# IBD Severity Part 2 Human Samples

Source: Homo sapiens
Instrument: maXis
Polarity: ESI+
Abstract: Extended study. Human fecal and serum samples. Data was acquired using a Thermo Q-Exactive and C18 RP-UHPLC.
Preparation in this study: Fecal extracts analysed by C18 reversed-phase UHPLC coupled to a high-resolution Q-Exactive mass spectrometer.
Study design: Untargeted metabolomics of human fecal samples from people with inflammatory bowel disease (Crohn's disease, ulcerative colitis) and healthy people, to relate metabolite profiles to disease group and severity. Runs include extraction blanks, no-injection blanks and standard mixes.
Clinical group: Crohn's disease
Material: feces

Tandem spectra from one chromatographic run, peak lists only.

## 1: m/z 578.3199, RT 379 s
strong (>30%): 578.3153
medium (5-30%): 133.0861 257.1868 413.2432 431.2441 466.0915 509.3282 516.3086 534.3186 560.3115 561.2928 561.3323 575.3888 576.3037

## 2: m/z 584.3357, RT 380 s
strong (>30%): 584.3317
medium (5-30%): 120.0780 133.0840 142.9371 565.3013 581.2784 582.3210
weak (<5%): 181.0814 221.1536 313.2821 363.2202 416.1924 490.2594 547.2791

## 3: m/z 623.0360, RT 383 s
strong (>30%): 477.9904 540.0077 623.0319
medium (5-30%): 289.9447 331.9536 351.9625 393.9695 413.9728 415.9714 455.9859 475.9938 541.0120 558.0180
weak (<5%): 125.9898

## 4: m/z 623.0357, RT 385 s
strong (>30%): 477.9896 540.0057 623.0328
medium (5-30%): 331.9516 351.9564 373.9634 393.9691 413.9779 415.9715 455.9866 457.9824 475.9944 541.0099 558.0161

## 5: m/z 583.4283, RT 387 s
strong (>30%): 311.1885 329.1992 347.2097
medium (5-30%): 162.0554 190.0473 208.0593 293.1783 312.1941 330.2021 348.2140 357.2760 583.4254
weak (<5%): 331.2032 349.2183

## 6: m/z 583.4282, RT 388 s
strong (>30%): 162.0542 190.0481 208.0591 311.1855 329.1999 347.2108
medium (5-30%): 161.1307 163.0597 209.0628 293.1751 294.1785 312.1941 357.2809 583.4234

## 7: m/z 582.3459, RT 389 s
strong (>30%): 162.0536 190.0490 208.0597
medium (5-30%): 163.0569 181.1230 191.0501 209.0613 311.1883 329.2005 347.2097 357.2800
weak (<5%): 164.0629 330.2019 568.3619

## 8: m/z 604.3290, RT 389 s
strong (>30%): 230.0423 604.3211
medium (5-30%): 175.0930 221.1397 231.0442 249.1279 321.9693 325.1223 397.2729 539.3145 543.3490 586.3333

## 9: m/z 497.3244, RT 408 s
strong (>30%): 497.3229
medium (5-30%): 122.0963 397.2415 415.2469 433.2622 434.2787 451.2727 495.3023
weak (<5%): 283.1394

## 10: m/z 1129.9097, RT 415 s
strong (>30%): 359.2942
medium (5-30%): 341.2836 360.2974 735.5927 753.6038 754.6063
weak (<5%): 361.3004 717.5811 736.5967

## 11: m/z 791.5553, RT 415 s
strong (>30%): 415.2532 433.2618 451.2732 791.5503
medium (5-30%): 359.2946 416.2566 434.2631 452.2755 755.5331
weak (<5%): 341.2828 360.2969 453.2784 756.5269 773.5391

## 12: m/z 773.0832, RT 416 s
strong (>30%): 399.2866
medium (5-30%): 359.2937 400.2894 755.5315
weak (<5%): 357.2772 360.2981 394.3315 557.4149 756.5337

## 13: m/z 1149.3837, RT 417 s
strong (>30%): 399.2867 772.5769 773.0800 773.5790 775.5839
medium (5-30%): 400.2891 587.4376 587.9380 588.4387 763.5698 764.0729 774.0821 776.5883 961.2289

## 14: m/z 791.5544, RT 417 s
strong (>30%): 433.2628 451.2725 791.5515
medium (5-30%): 359.2952 415.2519 416.2544 434.2657 452.2755 755.5286
weak (<5%): 360.2985 397.2455 453.2800 756.5371 773.5455

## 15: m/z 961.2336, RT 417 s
strong (>30%): 359.2939 399.2870 587.4346 587.9380 772.5757 773.0779
medium (5-30%): 360.2986 400.2899 557.9127 588.4403 736.5565 737.0539 763.5697 773.5808

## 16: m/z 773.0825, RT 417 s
strong (>30%): 399.2867
medium (5-30%): 359.2938 400.2897 755.5270
weak (<5%): 341.2816 357.2789 360.2976 394.3320 401.2928 557.4109 756.5327

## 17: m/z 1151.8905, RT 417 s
strong (>30%): 399.2862 772.5751 773.0779 773.5802 775.5851
medium (5-30%): 400.2904 587.4349 587.9378 588.4420 763.5694 764.0701 774.0790 776.5890 777.5883

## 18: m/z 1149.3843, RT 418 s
strong (>30%): 399.2863 772.5778 773.0787 773.5794 775.5854
medium (5-30%): 359.2957 400.2902 587.4358 587.9371 763.5721 764.0725 774.0814 774.5823 776.5862

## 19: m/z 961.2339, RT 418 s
strong (>30%): 359.2946 399.2871 400.2878 587.4351 587.9370 736.5527 772.5778 773.0739 773.5841
medium (5-30%): 360.2944 557.4078 737.0570 737.5629 764.0765

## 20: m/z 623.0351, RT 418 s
strong (>30%): 540.0039 623.0312
medium (5-30%): 331.9536 359.2929 393.9686 415.2512 415.9708 455.9900 475.9977 477.9908 541.0028 558.0163
weak (<5%): 413.9755 433.2614

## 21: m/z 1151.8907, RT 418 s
strong (>30%): 399.2867
medium (5-30%): 359.2949 360.2976 400.2896 772.5759 773.0783 773.5774 775.5864
weak (<5%): 557.4108 557.9149 587.4423 736.5544 737.0540 776.5895

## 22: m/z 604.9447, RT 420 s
strong (>30%): 359.2950 360.2957
medium (5-30%): 83.0844 149.1348 181.1222 249.1882 323.2741 341.2866 342.2945 357.2803 415.2516 433.2646 434.2731 451.2721

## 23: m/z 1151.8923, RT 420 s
strong (>30%): 399.2869
medium (5-30%): 359.2935 400.2906 401.2897 772.5730 775.5810 776.5838
weak (<5%): 360.2989 587.4391 736.5497 737.5889 773.0690 773.5799 774.0942

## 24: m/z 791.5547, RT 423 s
strong (>30%): 413.2353 431.2463 449.2563 787.5166 788.5208 789.5302
medium (5-30%): 419.2534 432.2502 433.2322 450.2625 451.2655 600.3824
weak (<5%): 452.2590 654.2209

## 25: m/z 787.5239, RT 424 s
strong (>30%): 449.2577 787.5205
medium (5-30%): 413.2332 414.2447 431.2453 432.2525 450.2570
weak (<5%): 157.0836 397.2686 451.2583 600.3835 600.8742 601.3799 785.4741

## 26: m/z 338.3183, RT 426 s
strong (>30%): 268.2981
medium (5-30%): 269.3036 336.3015 338.3164
weak (<5%): 277.0977

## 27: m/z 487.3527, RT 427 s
strong (>30%): 159.0907 188.0704
medium (5-30%): 93.0685 130.0664 132.0810 144.0807 146.0612 189.0738 205.0950 395.2346 413.2271 419.2581 431.2485 449.2598

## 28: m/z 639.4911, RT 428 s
strong (>30%): 339.2194 357.2308 375.2405 639.4863
medium (5-30%): 321.2097 340.2228 358.2343 376.2440
weak (<5%): 322.2116 359.2361 377.2455

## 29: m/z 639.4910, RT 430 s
strong (>30%): 339.2199 357.2304 375.2416 639.4866
medium (5-30%): 321.2088 340.2229 358.2336 376.2448
weak (<5%): 322.2104 346.2703 359.2333

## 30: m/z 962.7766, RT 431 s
strong (>30%): 662.5036 663.5068
medium (5-30%): 345.2373 639.4868 640.4910 661.4720 664.5087
weak (<5%): 641.4913 667.4872

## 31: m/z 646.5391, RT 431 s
strong (>30%): 324.2882 346.2707
medium (5-30%): 325.2923 345.2379 347.2744
weak (<5%): 307.2632 348.2759

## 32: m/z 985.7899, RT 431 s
strong (>30%): 662.5031 663.5060
medium (5-30%): 661.4709 664.5098
weak (<5%): 665.5118 667.4799

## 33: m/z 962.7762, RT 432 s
strong (>30%): 662.5023 663.5059
medium (5-30%): 345.2375 639.4882 640.4900 661.4663 664.5099 667.4826
weak (<5%): 641.4897

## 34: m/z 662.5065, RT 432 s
strong (>30%): 339.2210 346.2729 357.2312 375.2379 662.5016
medium (5-30%): 321.2108 340.2244 341.1562 343.2635 345.2355 347.2751 358.2371 362.2362 376.2420

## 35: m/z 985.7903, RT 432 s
strong (>30%): 661.4698 662.5013 663.5069
medium (5-30%): 664.5069
weak (<5%): 345.2382 346.2737 385.1778 639.4796 665.5250 683.4447 684.4553 983.7415

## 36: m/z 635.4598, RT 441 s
strong (>30%): 337.2045 355.2160 373.2270 635.4547
medium (5-30%): 321.2411 338.2072 356.2191 374.2295
weak (<5%): 80.0541 133.0830 299.2542 337.1717 343.2311 357.2201

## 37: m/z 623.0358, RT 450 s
strong (>30%): 477.9871 540.0055 623.0326
medium (5-30%): 393.9714 413.9730 415.9730 455.9886 475.9951 541.0084 558.0172
weak (<5%): 331.9520 351.9605 353.9535 457.9858

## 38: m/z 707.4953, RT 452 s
strong (>30%): 707.4926
medium (5-30%): 146.0930
weak (<5%): 131.0793 242.9508 361.2766 705.9515

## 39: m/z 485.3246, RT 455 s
strong (>30%): 161.1274 337.1963 397.2715

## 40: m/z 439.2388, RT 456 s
strong (>30%): 337.2053
medium (5-30%): 188.0667 319.1953 338.2077 355.2186
weak (<5%): 89.0560 165.0908

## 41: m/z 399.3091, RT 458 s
strong (>30%): 399.3067
medium (5-30%): 121.0981 303.1956 311.2937 334.2306 364.2513
weak (<5%): 319.1992 332.2203 352.2411

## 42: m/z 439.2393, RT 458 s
strong (>30%): 319.1937 337.2038
medium (5-30%): 119.0878 139.0670 146.0611 159.0885 188.0683 317.1793 338.2078 350.2350 437.1930

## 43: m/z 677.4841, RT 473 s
strong (>30%): 677.4822
medium (5-30%): 471.1436 557.2962
weak (<5%): 210.1103 336.9279

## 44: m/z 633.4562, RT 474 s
strong (>30%): 633.4573
medium (5-30%): 337.2360
weak (<5%): 149.0860 305.2441 586.8554 616.6823 630.3099 631.3301 631.3920

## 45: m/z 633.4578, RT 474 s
strong (>30%): 633.4547
medium (5-30%): 455.3456 631.3806
weak (<5%): 133.0856 196.8657 361.1725 630.4451 631.4598

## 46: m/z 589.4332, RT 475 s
strong (>30%): 589.4297
medium (5-30%): 262.9216
weak (<5%): 73.0599 277.2137 307.0720 587.3678 587.4327

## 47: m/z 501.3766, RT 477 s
strong (>30%): 501.3762
weak (<5%): 203.1125

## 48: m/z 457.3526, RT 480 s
strong (>30%): 457.3493
medium (5-30%): 120.0804 123.1144
weak (<5%): 151.1065 261.1336 315.9753 437.3058 438.3064

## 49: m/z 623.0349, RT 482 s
strong (>30%): 477.9893 540.0059 623.0330
medium (5-30%): 269.9383 331.9534 393.9718 413.9762 415.9703 455.9846 457.9868 475.9915 541.0061 558.0178
weak (<5%): 325.2123

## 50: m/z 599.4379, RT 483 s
strong (>30%): 319.1919 337.2051 338.2095
medium (5-30%): 320.1967 355.2159 356.2176
weak (<5%): 226.8748 325.2130 339.2139 357.2244 379.2819 596.3095

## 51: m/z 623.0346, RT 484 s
strong (>30%): 540.0052 623.0325
medium (5-30%): 331.9522 351.9603 393.9726 413.9781 415.9755 455.9886 457.9822 475.9916 477.9893 541.0105 558.0129
weak (<5%): 353.9519

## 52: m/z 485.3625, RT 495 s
strong (>30%): 485.3626
weak (<5%): 153.0537 389.7498

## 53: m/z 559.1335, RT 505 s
strong (>30%): 559.1321
weak (<5%): 80.9472 90.9772 223.0661 225.0557 227.0429 269.0069 282.0523 300.0598 301.2147 311.2941 355.0748 357.0682 372.0989

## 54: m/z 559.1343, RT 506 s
strong (>30%): 559.1308
weak (<5%): 223.0623 224.0631 225.0621 227.0368 281.0553 285.0092 287.0046 300.0602 345.2414 355.0677 356.0695 357.0706 474.2920

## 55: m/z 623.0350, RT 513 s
strong (>30%): 540.0058 623.0326
medium (5-30%): 331.9507 393.9700 413.9746 455.9872 475.9924 477.9887 558.0173
weak (<5%): 351.9602 457.9908 478.9754 541.0026

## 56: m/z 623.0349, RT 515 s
strong (>30%): 477.9872 540.0055 623.0319
medium (5-30%): 331.9587 351.9606 393.9716 413.9792 415.9702 455.9847 475.9954 478.9846 541.0081 558.0168
weak (<5%): 395.9677

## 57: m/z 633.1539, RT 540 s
strong (>30%): 633.1510
medium (5-30%): 357.0663
weak (<5%): 73.0452 223.0633 224.0625 225.0576 285.0091 287.0117 299.0606 300.0663 355.0727 356.0651 358.0641 373.1010

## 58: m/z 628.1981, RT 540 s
strong (>30%): 223.0625 299.0612 355.0694
medium (5-30%): 73.0461 224.0635 225.0443 281.0541 285.0061 297.0848 341.0156 356.0697 357.0634 359.0255 371.1010

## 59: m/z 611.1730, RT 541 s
strong (>30%): 223.0625 285.0087 355.0673 356.0696
medium (5-30%): 91.0593 149.0446 184.8850 224.0644 266.9980 286.0176 287.0085 300.0583 371.1004 373.0999

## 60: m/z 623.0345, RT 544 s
strong (>30%): 540.0067 558.0133 623.0312
medium (5-30%): 331.9533 351.9565 353.9550 393.9709 413.9769 415.9738 455.9841 457.9797 475.9953 477.9896 541.0051

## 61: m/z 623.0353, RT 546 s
strong (>30%): 477.9890 540.0046 623.0322
medium (5-30%): 289.9436 331.9519 353.9626 393.9693 395.9656 413.9761 415.9720 455.9876 475.9952 541.0111 558.0150

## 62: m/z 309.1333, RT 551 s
strong (>30%): 86.0625 93.0687 95.0837 97.0632 102.0906 107.0848 121.1017 142.1363 184.8879 217.1996 268.3040 292.2961 307.2270 309.1355

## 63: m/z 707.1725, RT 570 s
strong (>30%): 707.1693
weak (<5%): 223.0661 285.0022 285.8180 301.0573 307.2275 341.0102 355.0687 356.0728 357.0702 373.1076 432.8050 612.4250 705.5338

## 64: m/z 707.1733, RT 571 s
strong (>30%): 707.1702
medium (5-30%): 357.0700
weak (<5%): 73.0453 223.0666 285.0058 287.0023 297.0866 342.0171 355.0673 356.0718 358.0668 371.0984 373.1042 431.0877

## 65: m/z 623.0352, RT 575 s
strong (>30%): 477.9882 540.0052 558.0152 623.0328
medium (5-30%): 351.9633 393.9687 413.9807 415.9717 455.9858 457.9836 475.9946 541.0048
weak (<5%): 125.9903 331.9554

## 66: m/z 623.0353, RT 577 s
strong (>30%): 540.0063 558.0149 623.0308
medium (5-30%): 125.9900 331.9565 393.9674 413.9796 415.9711 455.9884 475.9930 477.9885 541.0105
weak (<5%): 291.9378 478.9866

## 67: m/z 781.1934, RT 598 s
strong (>30%): 781.1884
medium (5-30%): 223.0619 299.0573 355.0703 357.0685 371.0999 372.0999
weak (<5%): 356.0703 359.0270 361.0258 373.0996 429.0884 430.0897 431.0899

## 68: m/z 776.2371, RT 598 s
strong (>30%): 223.0646 355.0687 371.1001 429.0884
medium (5-30%): 281.0515 297.0836 299.0602 356.0677 357.0703 359.0297 360.0269 372.1031 430.0880 445.1195

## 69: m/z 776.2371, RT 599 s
strong (>30%): 223.0611 299.0606 355.0705 356.0697 359.0289 371.1014 429.0892
medium (5-30%): 281.0479 297.0805 300.0673 357.0668 372.1023 373.0965 445.1179

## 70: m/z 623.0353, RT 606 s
strong (>30%): 540.0047 558.0186 623.0331
medium (5-30%): 269.9379 331.9541 351.9622 393.9687 413.9762 415.9726 455.9889 475.9955 477.9885 541.0049
weak (<5%): 478.9856

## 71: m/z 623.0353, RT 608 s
strong (>30%): 540.0062 623.0326
medium (5-30%): 289.9399 331.9521 352.9457 393.9688 413.9800 415.9692 455.9862 457.9802 475.9905 477.9895 541.0060 558.0176

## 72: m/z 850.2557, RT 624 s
strong (>30%): 355.0690 356.0707 371.1009 429.0893
medium (5-30%): 223.0622 281.0511 297.0820 299.0623 357.0657 359.0328 372.1011 373.0978 430.0900 445.1191

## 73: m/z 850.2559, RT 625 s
strong (>30%): 355.0693 356.0693 371.1000 429.0876
medium (5-30%): 223.0632 297.0815 299.0630 357.0685 359.0294 372.1008 373.0980 430.0899 445.1189 446.1212

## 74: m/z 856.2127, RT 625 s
strong (>30%): 355.0706 357.0681 371.0995 372.1033 856.2062
medium (5-30%): 356.0705 358.0656 359.0306 359.0631 373.0984 374.0983 431.0873 447.1228 448.1188

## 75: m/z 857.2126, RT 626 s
strong (>30%): 855.2090 857.2042
medium (5-30%): 223.0612 299.0621 355.0684 356.0679 357.0707 358.0685 361.0311 371.0979 372.0988 373.0956 430.0837 432.0832

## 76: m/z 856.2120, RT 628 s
strong (>30%): 355.0725 357.0663 856.2067
medium (5-30%): 223.0607 297.0839 356.0709 359.0649 371.1003 372.1057 373.1003 374.1009 429.0859 430.0852 432.0889

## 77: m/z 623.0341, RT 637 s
strong (>30%): 540.0035 623.0302
medium (5-30%): 311.9507 331.9499 393.9709 413.9781 415.9724 455.9872 457.9836 475.9902 477.9953 478.9869 541.0049 558.0099

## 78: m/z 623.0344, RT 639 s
strong (>30%): 477.9857 540.0065 623.0331
medium (5-30%): 329.9605 351.9565 393.9690 413.9756 415.9722 455.9890 457.9807 475.9958 541.0114 558.0182
weak (<5%): 115.9628

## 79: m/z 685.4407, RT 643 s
strong (>30%): 685.4381
medium (5-30%): 195.0656 209.0764 247.0187 319.1956 683.6313

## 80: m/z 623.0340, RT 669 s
strong (>30%): 477.9873 540.0093 623.0312
medium (5-30%): 80.9465 235.1319 277.1042 291.9403 351.9685 413.9752 415.9691 475.9875 541.0088 558.0130 620.4363

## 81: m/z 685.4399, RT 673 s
strong (>30%): 685.4362
weak (<5%): 381.1990 683.3162

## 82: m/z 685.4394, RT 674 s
strong (>30%): 685.4363

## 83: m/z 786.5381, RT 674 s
strong (>30%): 124.0856 663.4512
medium (5-30%): 122.0949 495.2740 551.3262 552.3327 607.3912 608.3936 664.4562 665.4679
weak (<5%): 123.1026 125.0887 226.9531 437.2601

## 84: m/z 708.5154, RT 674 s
strong (>30%): 495.2611 551.3306 607.3911 608.3938 663.4565 664.4576
medium (5-30%): 379.1706 496.2740 552.3307 553.3347 608.4781 609.3908 663.5401 665.4613

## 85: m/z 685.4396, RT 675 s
strong (>30%): 685.4357

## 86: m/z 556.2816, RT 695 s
strong (>30%): 80.9464 123.0384 158.9634 169.0421 194.0894 211.0950 223.0936 225.0446 249.1112 472.3722

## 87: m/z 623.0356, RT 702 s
strong (>30%): 540.0052 623.0276
medium (5-30%): 90.9766 159.9660 251.1216 295.1356 331.9583 413.9758 414.9670 415.9685 475.9943 477.9877 558.0178 621.4086

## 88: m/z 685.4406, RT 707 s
strong (>30%): 685.4369
weak (<5%): 123.0410 209.0774 297.1216 683.3877 683.6140

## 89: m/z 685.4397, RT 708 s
strong (>30%): 685.4365
weak (<5%): 207.0647 369.1868 683.4217 683.6325

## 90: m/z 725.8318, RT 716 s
strong (>30%): 685.4375 686.4433
medium (5-30%): 222.0938 226.9469 291.1153 360.2100 427.2220 483.1904 723.3544 723.3936 725.8298

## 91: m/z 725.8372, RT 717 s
strong (>30%): 685.4327 686.4384
medium (5-30%): 226.9566 419.0298 663.4582 687.4292 723.3278 723.4317
weak (<5%): 190.9715 193.0788 253.0993 258.9651 723.3738 724.1381
